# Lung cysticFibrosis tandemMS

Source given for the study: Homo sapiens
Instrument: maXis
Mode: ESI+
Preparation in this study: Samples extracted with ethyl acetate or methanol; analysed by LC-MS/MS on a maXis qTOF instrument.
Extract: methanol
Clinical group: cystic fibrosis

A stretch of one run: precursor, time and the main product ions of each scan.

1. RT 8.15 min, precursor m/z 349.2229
103.072=70
105.071=78
128.877=76
137.131=68
159.111=70
179.996=66
187.136=66
194.129=79
218.076=56
247.245=59
260.016=69
270.235=61
271.244=71
278.102=56
287.235=100
288.231=65
305.245=71
306.255=60
313.274=65
332.255=60
347.141=89
347.281=71

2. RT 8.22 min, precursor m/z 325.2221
97.065=46
123.118=44
157.124=52
164.144=46
171.132=59
180.159=42
201.022=47
237.066=50
246.223=100
261.915=56
263.233=47
264.239=50
276.875=51
280.299=44
281.155=43
283.274=50
284.105=47
285.270=53
286.289=46
299.671=50
323.011=47
323.255=44

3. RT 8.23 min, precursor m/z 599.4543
141.021=4
177.101=5
217.107=4
218.158=4
229.157=4
280.222=4
319.192=88
320.200=19
321.195=6
337.204=100
337.325=4
338.205=33
340.221=4
354.395=6
356.222=8
357.239=4
368.200=4
386.302=5
421.748=5
596.415=5
596.561=4
597.470=5

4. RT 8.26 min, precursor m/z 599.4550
123.118=3
172.995=3
204.959=4
225.070=4
241.117=3
254.083=3
283.261=3
296.850=3
296.980=3
303.220=3
319.195=88
319.377=3
320.199=18
321.206=4
331.272=3
336.000=3
337.204=100
338.206=19
350.183=3
355.217=11
356.220=5
596.371=4

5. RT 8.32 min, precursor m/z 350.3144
135.114=69
138.097=100
149.139=63
187.016=69
219.202=90
221.006=66
238.763=72
239.240=72
252.083=84
263.078=60
265.106=54
271.004=96
288.160=63
293.729=82
304.257=66
309.112=100
319.193=61
328.144=64
329.251=88
332.258=84
334.157=64
343.186=91

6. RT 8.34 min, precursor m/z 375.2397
116.076=63
167.078=57
175.155=69
190.169=49
191.174=49
194.109=62
206.786=54
253.253=72
261.181=48
267.280=99
268.302=53
281.272=79
283.257=74
289.865=48
290.214=72
293.173=67
293.998=67
319.100=58
335.165=53
359.235=60
372.290=100
373.284=54

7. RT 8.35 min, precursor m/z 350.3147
115.069=47
121.101=44
127.986=43
131.095=58
133.098=48
137.070=43
147.117=100
148.120=53
151.072=46
153.024=47
157.040=47
164.034=59
181.057=47
183.124=55
190.065=44
194.115=47
207.138=57
217.201=57
221.095=46
265.098=46
331.271=53
334.161=74

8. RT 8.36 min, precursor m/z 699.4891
144.006=5
181.086=5
184.074=11
291.123=5
342.909=4
367.262=4
367.727=5
369.210=100
370.212=15
371.123=5
371.165=4
371.215=5
373.197=7
373.407=6
375.227=8
377.307=4
387.220=5
388.227=5
514.447=5
538.327=5
553.325=5
697.397=6

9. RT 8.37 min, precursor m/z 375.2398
122.032=53
149.903=48
153.017=62
158.123=55
159.116=62
172.117=46
189.043=61
198.996=62
205.834=66
213.037=51
252.079=59
284.236=74
285.267=51
312.243=47
318.269=48
332.178=49
333.191=56
337.168=63
344.148=54
358.176=45
372.290=100
373.107=55

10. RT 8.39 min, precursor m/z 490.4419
109.100=6
111.121=7
119.088=8
125.131=7
132.026=8
137.098=7
149.093=6
163.070=7
165.091=100
166.095=13
177.095=7
178.138=7
205.096=7
212.037=6
217.064=6
285.220=7
291.109=7
428.360=7
428.399=8
429.374=15
430.370=7
488.789=6

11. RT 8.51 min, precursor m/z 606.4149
184.073=36
200.951=47
206.060=41
275.034=36
298.161=49
312.254=43
321.739=44
325.210=46
333.198=39
360.292=52
377.215=41
457.293=41
521.238=38
531.361=47
533.069=38
540.815=37
580.173=44
595.912=36
603.838=43
603.877=44
603.913=100
604.411=59

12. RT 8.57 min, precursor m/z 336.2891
128.985=42
149.012=47
155.182=52
169.203=53
178.130=50
187.136=100
188.133=49
195.779=44
199.875=47
205.144=90
209.121=42
212.907=45
218.067=53
227.752=58
229.118=49
249.914=48
255.006=47
258.171=42
258.855=42
303.194=45
317.306=81
325.245=59

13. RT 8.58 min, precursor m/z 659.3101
114.932=3
120.944=2
126.884=3
142.084=2
205.041=2
207.955=2
224.155=3
339.286=100
340.290=36
341.289=10
342.294=3
345.209=8
346.259=2
351.227=33
352.229=13
359.303=2
379.257=3
473.226=2
503.920=3
582.247=2
638.300=4
657.371=3

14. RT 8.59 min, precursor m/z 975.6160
162.917=3
276.078=3
337.164=3
339.287=14
340.294=4
345.216=6
363.224=4
376.180=3
486.425=3
623.531=4
650.376=3
659.284=100
659.423=3
659.794=6
660.287=29
660.396=4
660.568=4
661.285=8
661.509=7
666.477=3
668.507=3
678.285=4

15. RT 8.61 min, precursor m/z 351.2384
109.102=24
110.106=27
115.982=27
148.122=27
157.913=22
191.136=22
196.138=26
201.818=22
247.257=24
260.767=31
264.261=22
270.085=31
275.196=34
304.925=20
308.262=22
314.275=24
327.186=35
331.258=29
348.289=26
349.145=26
349.184=100
349.297=28

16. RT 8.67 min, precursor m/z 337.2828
128.981=41
132.988=48
159.005=41
186.127=41
234.156=52
265.238=59
270.232=43
290.895=45
292.829=48
300.119=40
304.696=40
305.081=46
309.206=42
310.894=42
313.200=40
317.280=41
322.324=42
334.262=100
334.761=41
335.063=50
335.248=45
335.284=51

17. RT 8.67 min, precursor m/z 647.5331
124.998=8
173.168=7
184.027=8
184.073=100
184.124=8
185.075=18
217.163=6
269.030=6
302.124=6
308.203=6
328.320=7
335.260=7
336.974=6
337.271=54
337.333=8
400.862=7
450.372=6
515.214=10
630.611=6
645.294=9
645.378=7
645.522=11

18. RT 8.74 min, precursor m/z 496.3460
98.951=61
110.867=52
141.170=49
144.075=56
146.028=50
157.124=67
163.060=47
203.912=47
235.094=55
284.261=85
362.924=47
425.256=48
429.237=52
447.463=53
457.318=100
478.403=49
485.356=51
485.850=49
486.851=50
493.298=60
493.869=53
494.357=95

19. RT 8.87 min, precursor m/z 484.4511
175.058=44
179.108=32
228.200=31
257.137=36
271.162=36
288.918=35
309.812=31
356.128=32
356.248=39
363.149=31
387.207=55
389.202=31
389.449=42
405.368=33
417.165=39
432.434=31
441.150=39
441.308=31
460.780=35
470.668=37
481.263=100
482.363=43

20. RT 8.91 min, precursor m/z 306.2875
105.938=30
106.075=31
123.025=31
139.830=30
158.975=30
160.973=24
161.097=23
166.872=28
213.171=22
233.116=29
235.165=22
244.014=27
263.240=22
275.035=33
285.293=39
290.126=31
300.357=23
304.151=27
304.182=28
304.297=100

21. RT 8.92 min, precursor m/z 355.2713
140.016=51
163.022=64
169.981=54
174.001=54
177.978=54
181.049=68
223.179=54
231.085=46
246.938=59
284.169=53
298.312=51
303.197=58
321.236=62
325.346=48
331.305=57
333.288=53
341.194=58
353.160=74
353.190=82
353.268=100

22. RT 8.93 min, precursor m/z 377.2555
123.049=66
125.130=59
127.072=73
129.067=65
149.139=66
172.117=100
196.135=55
206.197=65
231.161=54
249.179=73
249.845=67
255.092=65
267.257=57
293.112=74
322.214=76
332.290=59
343.307=55
357.179=59
375.088=55
375.131=56
375.177=55
375.252=100

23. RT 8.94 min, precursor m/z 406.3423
112.999=31
153.005=36
173.141=52
185.054=31
214.055=32
249.873=37
251.073=40
282.033=33
282.809=32
284.270=34
288.079=31
313.200=33
333.107=44
337.277=35
349.186=46
351.237=40
360.322=100
361.325=65
362.307=37
363.296=38
375.663=31
403.835=43

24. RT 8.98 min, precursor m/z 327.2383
123.115=31
125.128=29
149.129=33
150.134=31
154.134=31
163.146=31
167.142=36
169.146=29
171.137=55
177.159=58
178.166=32
184.076=32
192.186=34
247.242=58
248.125=32
248.244=82
249.251=30
265.251=100
266.255=51
267.256=32
284.264=75
284.290=69

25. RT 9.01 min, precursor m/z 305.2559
107.909=65
120.846=73
123.098=62
129.067=52
134.961=61
158.976=99
164.047=54
175.155=80
182.068=59
227.096=73
227.168=100
229.000=49
245.097=62
262.137=52
265.151=49
265.258=75
276.045=87
277.051=84
295.187=100
303.089=87
303.142=62
303.198=52

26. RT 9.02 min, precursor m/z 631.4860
145.114=5
146.978=6
161.957=5
193.163=5
230.816=7
327.226=100
328.231=19
330.379=5
345.201=6
346.192=6
347.233=7
348.766=6
349.219=8
350.235=6
351.231=5
569.359=7
570.359=5
608.496=6
628.421=14
629.419=8
629.465=13
629.525=8

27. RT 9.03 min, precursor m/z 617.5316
127.995=11
155.989=12
172.987=11
173.199=13
238.069=23
251.074=11
252.086=20
253.085=10
265.245=10
283.261=11
284.122=11
334.159=12
336.176=100
337.141=17
337.175=26
345.220=11
352.181=17
354.193=29
355.195=14
359.247=11
526.859=11
615.336=13

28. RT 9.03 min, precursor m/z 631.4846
161.102=8
258.047=7
291.140=8
307.226=10
323.253=8
327.228=100
328.229=38
329.242=9
341.272=9
346.189=8
428.064=8
445.362=9
480.254=8
483.254=8
508.370=8
571.387=8
622.230=8
628.415=9
629.312=10
629.356=8
629.439=10
629.540=22

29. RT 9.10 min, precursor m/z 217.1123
123.094=64
124.975=59
132.038=100
151.045=70
152.147=72
177.128=84
195.868=73
195.960=68
199.106=55
202.152=77
210.054=74
215.084=69

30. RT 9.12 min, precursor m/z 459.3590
148.976=40
155.985=35
177.088=34
185.014=45
203.021=34
254.286=57
284.052=34
297.293=37
327.222=46
337.176=34
338.191=41
339.225=35
411.233=44
415.233=50
430.244=43
436.215=39
456.289=100
456.344=53
456.447=40
456.490=47
457.285=66
457.711=42

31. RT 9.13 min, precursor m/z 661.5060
140.071=53
184.068=62
228.976=69
301.211=57
302.260=55
303.115=66
336.182=64
337.179=99
354.073=67
359.138=58
378.240=55
378.774=55
477.164=56
516.246=57
597.456=61
598.984=64
614.414=57
618.435=100
641.498=55
641.730=70
643.581=56
658.370=73

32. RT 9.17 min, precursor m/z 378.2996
121.925=26
136.994=31
171.033=24
183.998=27
197.794=23
227.204=25
289.144=24
300.705=27
304.231=24
323.233=26
326.748=26
331.805=24
333.275=24
338.192=27
338.759=28
339.179=100
341.238=32
341.301=58
343.271=26
355.205=29
356.744=30
359.323=41

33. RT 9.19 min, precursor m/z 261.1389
107.088=53
112.993=35
144.047=42
149.014=55
151.155=35
164.149=45
167.183=54
199.132=53
200.146=46
207.169=39
208.140=100
217.025=43
217.146=58
218.147=55
221.903=44
225.139=60
226.146=93
259.080=75

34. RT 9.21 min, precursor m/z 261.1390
118.964=38
131.004=35
136.096=39
139.050=46
141.977=33
155.180=32
172.010=44
176.030=48
191.995=34
208.138=100
217.146=51
217.175=49
226.156=62
232.045=55
249.257=38
259.041=41
259.079=44
259.144=33

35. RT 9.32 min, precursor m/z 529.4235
160.978=85
162.942=76
227.191=66
231.754=72
253.107=72
277.037=97
296.244=74
323.222=76
329.132=69
353.339=94
363.983=63
377.242=68
391.044=63
395.214=74
422.206=72
447.270=78
458.839=72
459.747=100
509.312=93
520.607=68
526.488=75
526.762=68

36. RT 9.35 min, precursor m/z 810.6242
125.017=9
146.984=22
184.075=100
185.076=22
244.067=9
247.239=9
287.114=8
340.302=9
378.243=9
385.236=13
453.295=20
460.225=8
605.555=21
627.451=14
627.616=8
628.552=9
748.484=9
751.453=15
751.530=8
807.572=9
808.415=10
808.586=22

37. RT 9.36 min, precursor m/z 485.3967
165.091=63
187.152=48
226.952=100
270.271=44
271.257=44
291.765=47
327.932=46
331.171=47
344.067=49
348.889=50
386.244=48
393.172=56
400.054=57
402.182=46
403.847=56
415.070=45
419.370=56
420.360=72
463.342=45
478.538=58
482.262=77
483.344=67

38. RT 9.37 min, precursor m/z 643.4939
111.079=61
123.045=75
152.115=58
194.101=57
226.952=71
284.260=61
293.109=74
311.293=63
315.224=61
349.186=64
354.665=57
387.720=63
461.797=75
478.721=78
508.939=59
566.549=67
606.211=58
610.859=63
639.415=74
640.413=100
641.413=74
641.518=76

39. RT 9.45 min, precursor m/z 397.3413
184.071=45
187.030=54
195.999=45
206.203=64
223.215=53
270.141=40
271.086=42
293.146=47
295.194=45
323.777=38
327.230=55
336.180=100
348.105=55
352.193=40
367.247=64
374.996=43
378.290=45
379.256=59
388.276=54
389.265=41
391.828=47
395.151=48

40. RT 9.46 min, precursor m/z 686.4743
96.134=18
177.117=22
197.109=18
221.136=22
265.952=18
311.253=19
349.182=17
378.216=18
387.265=29
460.323=20
502.212=19
530.367=19
549.323=23
558.363=21
618.522=32
637.519=18
657.372=17
675.444=34
683.438=100
683.969=23
684.445=63
684.467=54

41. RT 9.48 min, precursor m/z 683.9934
133.082=43
179.034=48
184.075=99
265.167=43
282.264=47
288.928=47
288.995=43
292.118=46
298.278=44
377.208=51
386.260=44
386.768=47
398.277=62
421.246=54
444.913=42
469.365=43
492.985=44
517.842=44
617.517=100
672.980=48
680.427=45
680.702=55

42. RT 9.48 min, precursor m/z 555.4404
123.003=30
158.975=25
178.048=33
271.122=31
272.142=25
275.044=27
284.290=100
312.328=25
315.210=25
362.751=35
372.101=21
387.226=22
388.335=21
395.230=28
429.209=28
469.072=25
478.264=24
478.335=25
507.356=22
551.371=21
552.357=37
553.349=49

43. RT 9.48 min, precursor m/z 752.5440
124.997=12
146.982=37
180.974=11
184.073=100
185.079=11
283.110=11
381.256=11
385.232=34
385.267=10
388.243=12
389.308=11
478.333=12
548.493=11
551.502=17
645.525=11
650.681=11
686.449=32
686.957=23
749.549=15
749.928=10
750.519=14
750.606=11

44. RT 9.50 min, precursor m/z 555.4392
129.995=64
187.953=47
195.175=48
229.082=62
237.127=53
244.285=50
263.160=52
275.042=47
277.031=50
285.277=50
287.146=55
415.192=48
430.904=51
463.388=49
478.330=52
485.338=50
487.312=48
516.489=54
519.332=53
535.833=65
536.445=47
552.359=100

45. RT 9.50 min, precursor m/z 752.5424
115.079=8
133.089=13
146.984=18
179.177=8
183.917=8
184.074=100
239.243=10
294.319=8
302.716=10
366.260=9
386.235=9
409.331=11
426.353=9
472.339=10
535.119=10
552.497=11
573.482=12
667.463=8
697.492=9
706.410=9
748.565=12
749.542=8

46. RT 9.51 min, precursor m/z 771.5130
146.991=8
171.840=9
174.035=8
184.074=100
185.076=9
191.150=8
265.164=8
329.230=8
373.230=8
397.749=9
420.662=9
421.895=8
488.850=9
502.510=9
585.442=8
604.287=9
686.429=8
756.543=8
762.532=10
768.553=11
769.481=8
769.545=12

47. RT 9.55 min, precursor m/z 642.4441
181.161=16
199.117=18
262.018=16
309.198=17
312.296=15
359.326=17
386.287=14
438.295=14
473.819=14
519.364=16
551.352=16
558.241=14
572.327=14
604.933=14
611.877=17
631.959=14
632.439=20
639.287=15
639.406=100
639.941=49
640.364=19
640.941=16

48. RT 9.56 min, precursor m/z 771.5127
176.030=13
184.073=100
185.074=27
207.831=15
226.949=18
247.852=11
252.231=13
265.965=13
277.803=11
295.207=11
339.281=13
350.175=12
414.985=12
499.162=11
505.225=13
584.508=13
626.516=16
627.511=11
634.895=18
756.544=12
768.556=25
769.549=34

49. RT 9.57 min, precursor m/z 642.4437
134.087=19
166.089=16
188.100=17
210.115=23
254.143=19
281.169=17
399.270=17
443.278=18
478.224=16
511.330=17
529.331=20
552.315=19
575.491=17
613.413=17
621.644=18
631.435=43
631.940=18
639.031=21
639.405=100
639.553=18
639.943=85
640.416=34

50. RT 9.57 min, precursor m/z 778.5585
125.003=9
129.988=7
133.981=6
146.982=19
184.073=100
321.176=8
339.289=6
340.280=6
365.811=6
391.871=6
423.322=6
504.349=6
526.452=7
577.509=8
599.538=8
613.423=6
617.257=6
637.473=7
661.069=6
744.598=6
762.494=6
772.563=6

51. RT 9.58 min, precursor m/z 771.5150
174.038=8
184.073=100
185.079=15
226.949=14
226.973=9
249.056=9
277.896=9
371.295=8
394.305=10
428.133=9
572.417=9
585.448=8
589.497=13
604.449=8
709.517=8
750.614=8
754.522=8
765.716=8
767.526=10
768.080=8
768.548=17
769.590=9

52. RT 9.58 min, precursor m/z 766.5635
124.999=14
166.061=8
184.072=100
186.077=13
247.203=8
325.239=8
338.276=8
339.283=8
371.238=7
552.502=9
565.394=8
574.504=7
583.508=8
585.449=14
609.458=11
623.496=7
626.525=16
627.546=12
742.563=7
762.598=15
763.592=27
764.518=8

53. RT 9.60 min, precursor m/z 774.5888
107.049=12
135.079=10
184.073=100
185.078=14
219.167=11
226.949=17
230.110=9
236.925=11
301.202=11
340.288=10
419.288=9
547.477=9
564.529=11
590.428=10
633.521=9
671.608=11
758.544=16
770.549=14
771.485=34
772.486=40
772.544=19
772.610=20

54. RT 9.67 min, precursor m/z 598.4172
210.120=27
313.271=58
314.249=26
339.286=45
385.365=28
393.377=26
435.222=27
439.249=27
461.263=33
473.321=27
535.068=26
557.855=32
587.404=93
588.406=29
594.012=26
595.386=80
595.458=31
595.925=100
596.398=85
596.553=29
596.599=30
596.668=29

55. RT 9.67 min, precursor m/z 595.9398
111.117=54
133.087=63
146.098=54
153.130=54
177.112=100
184.073=61
210.120=56
227.054=49
313.272=67
314.279=48
317.081=48
320.174=53
339.286=52
421.834=50
425.281=48
577.471=54
587.413=77
587.904=99
588.406=75
592.476=99
593.469=69
593.949=52

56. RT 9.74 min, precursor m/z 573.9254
133.086=53
144.081=58
169.201=49
177.111=84
183.205=55
210.112=56
282.277=52
289.120=54
359.258=53
377.230=66
383.290=51
390.301=51
397.321=57
403.295=66
487.822=65
508.136=54
541.387=49
551.320=51
565.902=100
569.299=49
571.418=56
571.952=49

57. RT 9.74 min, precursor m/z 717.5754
104.107=5
109.092=5
128.133=6
157.007=5
165.087=6
184.073=100
200.960=6
209.040=6
279.154=5
294.159=5
301.150=6
305.266=5
342.224=5
347.292=7
367.319=8
368.317=9
372.273=8
376.292=7
441.299=5
546.389=5
682.265=6
714.236=6

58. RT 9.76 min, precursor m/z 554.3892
149.131=23
158.194=27
158.976=29
177.112=24
188.109=29
276.147=39
336.252=21
343.340=24
358.270=22
380.281=23
385.197=23
417.250=26
418.926=26
426.316=27
428.257=26
447.325=22
471.786=23
539.454=23
543.880=43
551.352=100
551.886=40
552.391=85

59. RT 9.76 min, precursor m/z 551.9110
178.114=44
188.098=47
210.120=43
232.128=69
262.247=37
292.237=35
298.166=39
303.146=34
333.209=35
337.274=45
358.286=49
372.300=41
373.791=43
377.219=41
417.237=39
421.244=38
478.459=49
542.397=36
543.383=100
543.880=71
549.373=52
550.369=49

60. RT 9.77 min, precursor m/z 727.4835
128.951=6
146.983=13
175.796=7
184.072=100
211.041=8
226.958=6
275.031=7
306.295=8
367.318=28
368.320=13
381.292=25
384.201=8
385.236=9
447.720=7
542.479=9
583.532=8
600.454=6
643.379=7
723.523=9
724.503=6
725.456=6
725.547=10

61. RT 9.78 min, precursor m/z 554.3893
144.078=24
159.051=22
170.082=19
188.103=28
298.172=19
329.302=20
336.252=21
417.246=19
422.914=20
469.240=19
539.967=24
540.457=19
543.881=100
544.401=23
544.876=34
550.386=23
551.259=19
551.355=81
551.902=31
552.355=44
552.398=59
552.882=20

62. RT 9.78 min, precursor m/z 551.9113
133.085=37
135.005=30
197.193=29
210.043=30
240.093=27
266.169=28
297.255=30
321.215=27
373.365=27
400.317=26
417.237=28
508.684=30
518.879=29
532.385=27
535.792=29
543.378=70
543.884=73
544.391=26
544.879=31
549.146=28
549.378=100
550.381=94

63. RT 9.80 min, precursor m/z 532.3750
144.078=43
183.208=44
226.952=46
254.141=61
275.051=39
298.161=50
329.245=40
344.178=44
369.726=43
395.228=41
395.733=40
395.768=56
398.750=47
404.219=39
465.217=59
499.363=40
521.380=83
521.873=47
529.236=39
529.398=56
529.895=55
530.388=100
